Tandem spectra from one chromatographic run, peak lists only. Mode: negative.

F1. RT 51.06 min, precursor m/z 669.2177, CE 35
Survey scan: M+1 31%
1. 280.1597;39
2. 295.2165;82
3. 309.1147;100
4. 310.1026;44
5. 311.1107;999
6. 313.2261;91
7. 324.1512;87
8. 325.1603;143
9. 327.2516;167
10. 339.2519;296
11. 609.2880;61
12. 621.3366;53
13. 639.3463;171
14. 651.2474;168

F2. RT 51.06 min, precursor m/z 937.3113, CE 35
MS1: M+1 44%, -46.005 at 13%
1. 380.4176;195
2. 533.3444;193
3. 561.2086;204
4. 665.3497;240
5. 714.5406;176
6. 740.2371;289
7. 741.3066;264
8. 789.1346;220
9. 851.2057;156
10. 865.5530;178
11. 907.2973;999
12. 915.0021;191
13. 917.2366;265
14. 919.0894;880

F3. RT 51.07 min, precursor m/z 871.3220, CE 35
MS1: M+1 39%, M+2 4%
1. 254.0552;95
2. 272.1011;220
3. 288.1258;42
4. 291.1302;84
5. 306.1407;458
6. 435.3610;38
7. 564.2311;999
8. 598.2014;32
9. 742.3754;290
10. 853.1733;133

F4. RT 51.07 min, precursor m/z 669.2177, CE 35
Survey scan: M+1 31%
1. 295.0852;94
2. 309.1272;80
3. 310.3225;101
4. 311.1322;999
5. 312.1519;265
6. 313.1343;98
7. 325.1744;129
8. 327.1465;175
9. 339.1479;270
10. 340.1998;131
11. 639.2540;131
12. 640.3704;92
13. 651.2925;122
14. 652.3259;110

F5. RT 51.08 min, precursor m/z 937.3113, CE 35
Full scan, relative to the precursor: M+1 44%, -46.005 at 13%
1. 339.1954;180
2. 520.0161;251
3. 538.1965;639
4. 561.0546;167
5. 698.2962;268
6. 761.2377;159
7. 850.0567;267
8. 893.4690;157
9. 894.2053;604
10. 907.3039;192
11. 908.1277;578
12. 916.4340;172
13. 920.1830;999
14. 921.0200;191

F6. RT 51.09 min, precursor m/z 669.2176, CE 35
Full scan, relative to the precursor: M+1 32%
1. 295.1688;73
2. 309.1814;93
3. 311.1373;999
4. 313.1810;68
5. 324.0823;79
6. 325.1132;131
7. 327.1755;183
8. 339.1679;291
9. 609.3306;72
10. 621.2568;45
11. 639.2340;162
12. 651.3679;166

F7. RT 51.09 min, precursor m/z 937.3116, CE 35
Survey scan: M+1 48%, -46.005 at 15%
1. 381.2013;287
2. 402.2767;164
3. 493.1813;211
4. 643.3651;165
5. 741.4129;245
6. 757.2112;354
7. 875.1559;334
8. 889.4737;216
9. 893.5104;383
10. 901.1827;171
11. 905.2125;192
12. 907.3755;956
13. 918.2245;381
14. 919.3549;999

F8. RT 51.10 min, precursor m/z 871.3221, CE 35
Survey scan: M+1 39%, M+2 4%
1. 254.0609;87
2. 272.0910;269
3. 288.1484;33
4. 291.0914;82
5. 306.0879;574
6. 564.2848;999
7. 598.2006;60
8. 742.2999;386
9. 853.3238;198

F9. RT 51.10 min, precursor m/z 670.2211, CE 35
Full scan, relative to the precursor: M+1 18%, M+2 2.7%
1. 295.1855;72
2. 296.0989;77
3. 309.1660;91
4. 311.1187;999
5. 312.1481;286
6. 313.1139;93
7. 325.1807;147
8. 327.1320;221
9. 339.1742;232
10. 340.1777;100
11. 639.2875;100
12. 640.2915;117
13. 651.2710;99
14. 652.3354;96

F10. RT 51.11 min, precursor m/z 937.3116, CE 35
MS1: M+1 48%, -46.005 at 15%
1. 475.3223;145
2. 538.2632;999
3. 645.1707;147
4. 664.5582;152
5. 757.4501;145
6. 776.2411;300
7. 808.3176;533
8. 809.0196;141
9. 876.3734;176
10. 894.3038;723
11. 906.5118;432
12. 907.5506;200
13. 908.2892;139
14. 920.5062;340

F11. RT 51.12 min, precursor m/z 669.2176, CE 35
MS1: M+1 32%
1. 280.1516;41
2. 295.1777;110
3. 309.1342;135
4. 310.1745;83
5. 311.1002;999
6. 313.1798;83
7. 324.1833;103
8. 325.1730;132
9. 327.2289;221
10. 339.2095;321
11. 609.3191;70
12. 621.3334;74
13. 639.2408;178
14. 651.3730;173

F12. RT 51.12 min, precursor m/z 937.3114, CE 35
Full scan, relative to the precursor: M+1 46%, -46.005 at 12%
1. 353.4270;175
2. 577.2620;248
3. 587.7819;180
4. 597.4075;204
5. 740.4766;539
6. 741.3739;222
7. 790.3141;175
8. 849.4824;220
9. 891.3425;364
10. 893.1072;310
11. 907.1684;999
12. 917.1448;312
13. 918.5332;205
14. 919.3950;641

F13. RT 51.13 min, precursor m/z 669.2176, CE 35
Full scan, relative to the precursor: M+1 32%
1. 295.2377;88
2. 309.1599;87
3. 311.1248;999
4. 312.1474;207
5. 313.1453;89
6. 324.1523;74
7. 325.2198;165
8. 327.1602;170
9. 339.1782;291
10. 340.2398;97
11. 639.3007;130
12. 640.3607;63
13. 651.2795;116
14. 652.3857;85

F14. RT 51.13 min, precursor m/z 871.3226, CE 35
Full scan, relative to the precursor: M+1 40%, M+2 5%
1. 254.1197;94
2. 272.1259;235
3. 288.0712;35
4. 291.2474;66
5. 306.0815;501
6. 435.4136;35
7. 546.1492;30
8. 564.2089;999
9. 598.3083;75
10. 742.2417;276
11. 853.3746;255

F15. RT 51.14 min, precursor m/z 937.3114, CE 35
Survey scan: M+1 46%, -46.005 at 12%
1. 538.1761;699
2. 544.8958;213
3. 565.3809;242
4. 725.5550;274
5. 809.2855;342
6. 816.3871;212
7. 852.6576;319
8. 858.4155;449
9. 877.8535;343
10. 890.2784;358
11. 894.3640;739
12. 918.1954;587
13. 919.9800;999
14. 920.6528;215

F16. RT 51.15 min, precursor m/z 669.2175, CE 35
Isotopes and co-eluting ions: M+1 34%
1. 280.1652;31
2. 295.1631;98
3. 309.1654;83
4. 311.0826;999
5. 313.2079;82
6. 324.1176;81
7. 325.2140;112
8. 327.1771;176
9. 339.1557;302
10. 609.3272;61
11. 621.2913;52
12. 639.2580;153
13. 651.2794;190

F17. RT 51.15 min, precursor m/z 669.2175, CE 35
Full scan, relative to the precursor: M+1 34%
1. 295.0727;91
2. 309.1423;92
3. 310.2022;71
4. 311.1320;999
5. 312.1282;246
6. 313.2216;93
7. 325.1729;131
8. 327.1618;168
9. 339.1393;231
10. 340.2281;97
11. 639.2972;115
12. 640.3062;117
13. 651.2889;117
14. 652.3633;90

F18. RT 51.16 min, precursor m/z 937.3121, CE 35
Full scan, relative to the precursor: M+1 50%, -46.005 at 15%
1. 317.2175;340
2. 547.1147;368
3. 596.9872;405
4. 727.3423;396
5. 731.3079;417
6. 741.2983;999
7. 742.9208;332
8. 761.2567;515
9. 817.1701;333
10. 874.9856;293
11. 893.4117;587
12. 906.7214;387
13. 907.4078;660
14. 919.4086;965

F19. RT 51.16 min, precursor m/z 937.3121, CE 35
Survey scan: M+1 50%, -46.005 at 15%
1. 460.8053;123
2. 538.2737;662
3. 547.5587;181
4. 591.1464;132
5. 665.2230;148
6. 691.2060;174
7. 706.6407;109
8. 742.3386;659
9. 876.4802;159
10. 894.2974;940
11. 908.4394;285
12. 918.4419;114
13. 919.6521;307
14. 920.2944;999

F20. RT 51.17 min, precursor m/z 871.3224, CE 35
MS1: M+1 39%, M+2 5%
1. 254.1307;69
2. 272.1759;201
3. 291.1585;103
4. 306.1461;430
5. 546.3013;33
6. 564.2200;999
7. 598.3464;72
8. 742.3367;214
9. 852.6786;46
10. 853.4062;115

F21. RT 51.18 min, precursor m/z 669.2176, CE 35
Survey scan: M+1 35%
1. 295.1928;117
2. 297.1149;39
3. 309.1790;115
4. 311.1147;999
5. 313.2202;87
6. 324.1801;94
7. 325.1109;107
8. 327.2443;190
9. 339.1528;314
10. 609.3871;65
11. 621.2598;56
12. 639.3586;183
13. 651.3631;148

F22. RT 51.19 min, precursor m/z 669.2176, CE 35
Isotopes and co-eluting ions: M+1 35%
1. 295.2201;75
2. 310.3765;88
3. 311.1332;999
4. 312.2075;267
5. 313.1644;77
6. 324.1281;77
7. 325.1356;139
8. 327.1634;177
9. 339.1733;266
10. 340.1926;87
11. 639.2577;158
12. 640.4039;116
13. 651.3123;145
14. 652.3081;105

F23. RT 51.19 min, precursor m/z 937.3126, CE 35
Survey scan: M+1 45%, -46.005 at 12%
1. 547.0927;211
2. 739.6203;414
3. 740.3851;229
4. 741.2408;322
5. 743.6201;337
6. 759.2094;200
7. 761.5075;294
8. 851.4260;263
9. 862.9388;280
10. 889.4389;308
11. 893.5279;370
12. 901.2151;348
13. 918.3810;209
14. 919.3472;999

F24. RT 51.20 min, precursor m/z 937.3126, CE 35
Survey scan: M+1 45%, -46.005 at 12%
1. 381.3799;183
2. 538.2485;999
3. 547.3173;130
4. 735.4225;133
5. 742.3797;105
6. 762.6335;204
7. 809.0825;120
8. 814.6025;112
9. 856.7375;99
10. 894.2930;649
11. 908.5311;257
12. 918.4635;117
13. 919.5966;161
14. 920.2896;340

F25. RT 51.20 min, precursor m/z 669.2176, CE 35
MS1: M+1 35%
1. 295.2279;109
2. 311.1708;999
3. 312.1204;800
4. 313.1421;319
5. 325.1680;200
6. 326.0948;130
7. 327.1409;222
8. 328.1852;193
9. 339.2509;241
10. 340.1740;283
11. 640.2783;250
12. 641.2797;122
13. 652.2963;290
14. 653.2863;102

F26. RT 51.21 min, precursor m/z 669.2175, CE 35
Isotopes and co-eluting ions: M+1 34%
1. 294.1024;36
2. 295.1652;79
3. 309.1297;102
4. 311.0496;999
5. 311.9324;44
6. 313.2288;95
7. 324.1614;96
8. 325.1442;126
9. 327.2100;164
10. 339.2142;275
11. 609.4147;58
12. 621.2964;57
13. 639.2646;153
14. 651.3087;144

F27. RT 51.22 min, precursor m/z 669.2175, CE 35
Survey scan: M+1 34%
1. 295.1353;73
2. 309.1594;84
3. 310.1924;80
4. 311.1380;999
5. 312.1295;221
6. 313.1981;97
7. 324.1636;97
8. 325.1733;140
9. 327.1433;164
10. 339.1693;284
11. 340.2460;89
12. 639.2872;118
13. 640.3027;76
14. 651.2317;118

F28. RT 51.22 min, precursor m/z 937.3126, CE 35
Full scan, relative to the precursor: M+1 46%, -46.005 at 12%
1. 547.2961;487
2. 628.3663;210
3. 739.3135;251
4. 740.1536;219
5. 741.2982;855
6. 761.2269;999
7. 772.4347;254
8. 817.3015;216
9. 849.2238;373
10. 891.1970;256
11. 893.4680;242
12. 907.4069;915
13. 918.1661;254
14. 919.2203;653

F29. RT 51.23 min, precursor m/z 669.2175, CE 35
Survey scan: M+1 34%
1. 310.2717;132
2. 311.1406;999
3. 312.1488;712
4. 313.1492;217
5. 325.1632;163
6. 326.1371;148
7. 327.2209;160
8. 328.2643;142
9. 339.1666;221
10. 340.2209;268
11. 610.2125;104
12. 640.3057;198
13. 641.3181;105
14. 652.3054;190

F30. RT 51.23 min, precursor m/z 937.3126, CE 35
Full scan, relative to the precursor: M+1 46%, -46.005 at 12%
1. 417.3339;369
2. 457.3138;271
3. 538.3788;999
4. 562.5153;236
5. 728.0729;241
6. 741.6306;448
7. 742.2895;576
8. 762.4166;266
9. 809.3100;226
10. 832.3397;215
11. 894.4552;536
12. 907.3386;438
13. 908.4927;230
14. 920.1478;691

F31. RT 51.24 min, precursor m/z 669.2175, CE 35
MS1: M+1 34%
1. 295.2232;87
2. 309.1550;110
3. 310.2218;34
4. 311.0988;999
5. 312.2201;34
6. 313.2431;103
7. 324.2439;93
8. 325.2173;120
9. 327.1492;228
10. 339.2040;280
11. 609.2621;83
12. 621.2299;42
13. 639.3915;188
14. 651.3543;152

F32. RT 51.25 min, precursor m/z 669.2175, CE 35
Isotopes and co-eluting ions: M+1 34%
1. 295.1625;95
2. 311.0549;999
3. 312.1080;237
4. 313.0861;82
5. 324.0899;57
6. 325.1657;121
7. 327.2005;142
8. 328.1975;71
9. 339.1485;231
10. 340.1878;61
11. 639.2603;122
12. 640.3380;63
13. 651.2959;123
14. 652.2147;69

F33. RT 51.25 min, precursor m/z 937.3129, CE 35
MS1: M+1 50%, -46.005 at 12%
1. 547.2845;518
2. 683.1774;268
3. 711.7980;245
4. 740.7694;901
5. 741.5200;999
6. 761.4301;269
7. 789.2344;175
8. 851.6464;222
9. 863.4863;287
10. 889.5245;230
11. 892.3766;236
12. 907.3032;400
13. 918.4427;198
14. 919.3918;811

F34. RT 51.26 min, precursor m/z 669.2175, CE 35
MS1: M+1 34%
1. 296.1257;106
2. 310.2640;138
3. 311.1540;999
4. 312.1246;779
5. 313.1724;325
6. 325.1613;167
7. 326.1808;159
8. 327.1697;170
9. 328.2119;216
10. 339.1632;202
11. 340.1666;267
12. 640.2369;235
13. 652.2932;249
14. 653.3271;105

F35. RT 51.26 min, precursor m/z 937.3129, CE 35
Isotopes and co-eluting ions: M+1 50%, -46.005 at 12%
1. 538.3192;685
2. 548.0524;426
3. 696.1036;247
4. 711.9474;192
5. 741.3571;197
6. 742.3047;959
7. 749.5532;180
8. 762.0484;273
9. 796.2164;226
10. 809.1889;475
11. 850.4073;338
12. 894.3282;999
13. 908.2866;399
14. 920.3493;671

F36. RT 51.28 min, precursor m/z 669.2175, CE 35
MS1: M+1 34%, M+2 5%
1. 310.2854;112
2. 311.1479;999
3. 312.1114;314
4. 313.1478;100
5. 324.1016;80
6. 325.1608;184
7. 327.1962;168
8. 328.2079;78
9. 339.1642;247
10. 340.2375;139
11. 639.3113;119
12. 640.3375;141
13. 651.2636;83
14. 652.3358;110

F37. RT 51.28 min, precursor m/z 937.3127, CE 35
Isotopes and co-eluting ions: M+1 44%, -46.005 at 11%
1. 547.4003;117
2. 563.5692;112
3. 565.2695;155
4. 577.0151;97
5. 606.3742;85
6. 739.3885;145
7. 741.2623;999
8. 795.3729;183
9. 841.4050;118
10. 889.2256;169
11. 893.5121;295
12. 901.2907;121
13. 907.0945;123
14. 919.3901;437

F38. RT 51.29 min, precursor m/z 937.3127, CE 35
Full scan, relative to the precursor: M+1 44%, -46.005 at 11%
1. 524.0845;169
2. 538.1865;236
3. 548.2828;117
4. 712.3737;147
5. 722.2935;126
6. 741.1669;115
7. 742.1987;999
8. 784.5391;105
9. 796.3188;152
10. 814.3937;163
11. 850.5016;132
12. 894.4267;523
13. 908.3278;124
14. 920.1661;282

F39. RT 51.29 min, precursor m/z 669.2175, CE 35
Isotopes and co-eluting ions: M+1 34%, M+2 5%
1. 296.1087;117
2. 310.3757;134
3. 311.1918;999
4. 312.1280;759
5. 313.1260;283
6. 325.1730;152
7. 326.1638;123
8. 327.1554;178
9. 328.1988;182
10. 339.1965;193
11. 340.2205;252
12. 640.2677;210
13. 652.3147;229
14. 653.3644;109

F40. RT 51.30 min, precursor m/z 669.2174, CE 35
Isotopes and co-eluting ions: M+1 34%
1. 295.2509;68
2. 309.1707;109
3. 311.1032;999
4. 313.2346;83
5. 324.1259;110
6. 325.2029;115
7. 327.1033;199
8. 339.2274;255
9. 609.3470;65
10. 621.3019;41
11. 639.3375;171
12. 651.3177;159

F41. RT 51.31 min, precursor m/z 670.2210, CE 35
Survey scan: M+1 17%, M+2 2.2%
1. 295.1576;72
2. 309.2269;82
3. 311.0884;999
4. 312.1796;179
5. 313.1581;86
6. 324.1704;71
7. 325.1868;136
8. 327.1865;165
9. 339.1447;245
10. 340.1787;78
11. 609.3137;55
12. 639.2790;141
13. 640.3638;70
14. 651.2723;137

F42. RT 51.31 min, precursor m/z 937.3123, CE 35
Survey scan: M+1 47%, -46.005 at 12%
1. 544.9533;73
2. 547.3970;249
3. 565.3453;153
4. 739.4368;122
5. 740.3890;157
6. 741.3224;999
7. 795.3953;69
8. 817.0888;85
9. 873.7749;95
10. 889.3828;120
11. 893.0652;369
12. 907.2518;258
13. 915.7936;184
14. 919.1026;640

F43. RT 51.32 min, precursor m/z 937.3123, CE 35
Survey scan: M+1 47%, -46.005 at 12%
1. 538.0823;923
2. 547.2123;567
3. 548.0858;238
4. 566.4341;227
5. 591.9846;182
6. 741.1620;197
7. 742.3173;999
8. 752.4022;166
9. 790.5230;193
10. 809.2586;163
11. 880.0309;277
12. 894.3972;672
13. 908.3178;351
14. 920.3804;792

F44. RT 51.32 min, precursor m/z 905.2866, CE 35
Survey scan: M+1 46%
1. 517.2227;84
2. 547.2805;42
3. 709.2731;46
4. 875.3205;999
5. 887.2897;51

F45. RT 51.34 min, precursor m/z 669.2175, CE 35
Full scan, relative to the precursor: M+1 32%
1. 295.2205;88
2. 297.1837;32
3. 309.1717;104
4. 311.0465;999
5. 312.1770;32
6. 313.2095;70
7. 324.0585;91
8. 325.2745;103
9. 327.1791;203
10. 339.2197;291
11. 609.3557;50
12. 621.3285;51
13. 639.3239;149
14. 651.3557;164

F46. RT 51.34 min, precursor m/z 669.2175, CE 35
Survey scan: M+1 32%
1. 309.0582;101
2. 310.3263;134
3. 311.1404;999
4. 312.1327;312
5. 313.1693;95
6. 324.2316;90
7. 325.1707;140
8. 327.1266;190
9. 339.1838;249
10. 340.1835;119
11. 639.2635;129
12. 640.2402;110
13. 651.2552;95
14. 652.3539;111

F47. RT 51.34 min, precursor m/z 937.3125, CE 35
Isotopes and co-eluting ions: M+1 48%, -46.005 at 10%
1. 545.1132;47
2. 547.2750;115
3. 711.3759;38
4. 741.2368;999
5. 889.0544;65
6. 893.3288;142
7. 917.4583;39
8. 919.3203;246

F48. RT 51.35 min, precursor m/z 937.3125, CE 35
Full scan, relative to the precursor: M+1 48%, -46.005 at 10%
1. 416.2245;104
2. 538.3763;108
3. 547.4293;294
4. 548.4571;105
5. 565.3423;163
6. 566.2332;202
7. 668.4023;123
8. 741.6343;671
9. 742.3912;999
10. 755.2189;127
11. 890.2642;185
12. 894.1846;525
13. 908.3658;117
14. 920.1113;673

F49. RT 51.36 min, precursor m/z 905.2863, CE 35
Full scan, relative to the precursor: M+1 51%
1. 517.2187;69
2. 547.3347;41
3. 709.2689;37
4. 875.3234;999
5. 887.3652;53

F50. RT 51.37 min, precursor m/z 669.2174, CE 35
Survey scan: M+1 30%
1. 295.1327;94
2. 309.2183;108
3. 310.1602;36
4. 311.0743;999
5. 312.0526;32
6. 313.1532;84
7. 324.2017;98
8. 325.2846;125
9. 327.1721;200
10. 339.2212;293
11. 609.4585;52
12. 621.3635;77
13. 639.3305;157
14. 651.3246;171

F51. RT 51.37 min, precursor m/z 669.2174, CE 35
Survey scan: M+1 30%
1. 295.2112;68
2. 309.1151;61
3. 311.0657;999
4. 312.1724;237
5. 313.1835;93
6. 324.1110;70
7. 325.1584;127
8. 327.2172;169
9. 339.1680;258
10. 340.1377;120
11. 639.2872;112
12. 640.3814;94
13. 651.3058;110
14. 652.3670;84

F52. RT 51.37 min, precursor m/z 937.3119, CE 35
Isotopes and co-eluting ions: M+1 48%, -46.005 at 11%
1. 414.8127;49
2. 415.4153;34
3. 547.2821;173
4. 565.2775;175
5. 697.4697;35
6. 741.1746;999
7. 761.2004;34
8. 795.1309;87
9. 849.2585;35
10. 851.1026;53
11. 889.3032;155
12. 893.2460;70
13. 907.2311;68
14. 919.1292;469

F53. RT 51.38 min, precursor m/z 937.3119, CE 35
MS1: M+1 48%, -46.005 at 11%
1. 504.4151;98
2. 538.4293;107
3. 547.2107;91
4. 548.3683;342
5. 566.2299;138
6. 741.2134;432
7. 742.3384;999
8. 757.1176;54
9. 796.3002;115
10. 878.5200;77
11. 890.2740;75
12. 893.1975;56
13. 894.2949;138
14. 920.3043;437

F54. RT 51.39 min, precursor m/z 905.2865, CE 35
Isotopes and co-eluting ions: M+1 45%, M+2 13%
1. 517.3171;71
2. 547.2455;41
3. 709.3421;64
4. 875.2917;999
5. 887.3553;65

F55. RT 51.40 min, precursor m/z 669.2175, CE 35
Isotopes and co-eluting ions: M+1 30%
1. 295.1299;97
2. 296.1526;42
3. 309.2476;79
4. 311.0565;999
5. 313.0543;105
6. 324.1286;60
7. 325.1836;115
8. 327.1507;178
9. 339.2106;294
10. 609.2884;71
11. 621.3310;50
12. 639.2872;190
13. 651.4238;130

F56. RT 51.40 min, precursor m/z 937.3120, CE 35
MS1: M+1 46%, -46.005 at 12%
1. 271.1003;58
2. 415.2968;48
3. 545.3065;40
4. 547.2248;204
5. 565.3122;132
6. 707.2280;32
7. 741.2767;999
8. 795.3693;97
9. 889.5620;92
10. 893.3716;42
11. 907.4036;31
12. 919.1771;229

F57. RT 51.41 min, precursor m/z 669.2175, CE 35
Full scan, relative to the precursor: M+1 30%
1. 295.3275;93
2. 309.2492;91
3. 310.3848;113
4. 311.1103;999
5. 312.1318;326
6. 324.1717;92
7. 325.1606;122
8. 327.2207;176
9. 339.2029;262
10. 340.2031;144
11. 639.2584;87
12. 640.2487;107
13. 651.3190;111
14. 652.4130;111

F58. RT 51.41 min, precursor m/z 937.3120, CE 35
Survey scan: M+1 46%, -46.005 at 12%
1. 450.5412;41
2. 547.2830;203
3. 548.2750;151
4. 564.6379;54
5. 566.1716;117
6. 741.3107;294
7. 742.3389;999
8. 782.6251;58
9. 796.2646;150
10. 809.1085;84
11. 890.4019;156
12. 894.2465;196
13. 902.3962;49
14. 920.2441;181

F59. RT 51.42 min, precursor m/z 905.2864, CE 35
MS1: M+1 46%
1. 517.2540;81
2. 547.2056;46
3. 709.2595;59
4. 875.3216;999
5. 887.4626;57

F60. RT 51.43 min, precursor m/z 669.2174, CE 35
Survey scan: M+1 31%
1. 295.0793;108
2. 296.1068;38
3. 297.1673;34
4. 309.2225;102
5. 311.1157;999
6. 313.1455;91
7. 324.1161;95
8. 325.2321;93
9. 327.1512;238
10. 339.2085;285
11. 609.2952;85
12. 621.2892;65
13. 639.2525;191
14. 651.2481;219

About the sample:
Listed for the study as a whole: Petroselinum crispum, blank sample
Acquired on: LTQ-FT (Thermo Fisher Scientific)
Run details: tissue: root; organism: Petroselinum crispum; cultivar: Paramount
Study: LC-MS analysis of parsley
